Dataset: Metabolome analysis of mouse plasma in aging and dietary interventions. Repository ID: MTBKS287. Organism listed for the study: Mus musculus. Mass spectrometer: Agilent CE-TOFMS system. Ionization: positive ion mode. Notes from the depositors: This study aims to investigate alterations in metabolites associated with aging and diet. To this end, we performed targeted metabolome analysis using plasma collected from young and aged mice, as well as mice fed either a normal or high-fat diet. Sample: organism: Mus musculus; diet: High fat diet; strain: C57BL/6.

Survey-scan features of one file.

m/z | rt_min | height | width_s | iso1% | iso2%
117.009 | 1.56 | 3.0e3 | 13 | - | -
66.531 | 1.57 | 5.0e3 | 4 | - | -
197.224 | 1.58 | 2.6e3 | 6 | - | -
165.063 | 1.63 | 4.0e3 | 11 | - | -
93.050 | 1.63 | 4.0e3 | 9 | - | -
66.474 | 1.64 | 5.3e3 | 6 | - | -
66.160 | 1.65 | 1.3e4 | 7 | - | -
107.069 | 1.65 | 4.1e3 | 7 | - | -
73.064 | 1.68 | 6.2e3 | 385 | - | -
151.089 | 1.71 | 4.0e3 | 9 | - | -
65.958 | 1.73 | 9.3e3 | 5 | - | -
66.823 | 1.73 | 4.1e3 | 5 | - | -
55.037 | 1.74 | 1.1e4 | 21 | - | -
65.991 | 1.74 | 9.0e3 | 6 | - | -
66.596 | 1.75 | 4.6e3 | 5 | - | -
107.072 | 1.75 | 4.4e3 | 16 | - | -
97.170 | 1.77 | 3.9e3 | 9 | - | -
67.030 | 1.77 | 3.2e3 | 6 | - | -
425.220 | 1.81 | 7.0e3 | 27 | - | -
66.408 | 1.82 | 6.3e3 | 8 | - | -
151.095 | 1.82 | 4.0e3 | 5 | - | -
165.059 | 1.82 | 3.9e3 | 11 | - | -
93.050 | 1.83 | 4.0e3 | 11 | - | -
68.019 | 1.83 | 4.0e3 | 8 | - | -
66.822 | 1.84 | 3.6e3 | 7 | - | -
87.078 | 1.84 | 2.6e3 | 8 | - | -
425.213 | 1.85 | 6.5e3 | 7 | - | -
66.517 | 1.86 | 5.0e3 | 6 | - | -
297.239 | 1.86 | 2.7e3 | 11 | - | -
66.667 | 1.88 | 4.3e3 | 5 | - | -
162.990 | 1.89 | 3.6e3 | 34 | - | -
116.996 | 1.91 | 4.5e3 | 5 | - | -
165.063 | 1.91 | 4.3e3 | 10 | - | -
66.964 | 1.91 | 3.3e3 | 5 | - | -
135.023 | 1.91 | 2.7e3 | 10 | - | -
67.238 | 1.92 | 2.8e3 | 7 | - | -
457.353 | 1.95 | 2.8e3 | 6 | - | -
165.058 | 1.96 | 4.0e3 | 5 | - | -
107.073 | 1.97 | 3.7e3 | 12 | - | -
97.171 | 1.98 | 7.3e3 | 29 | - | -
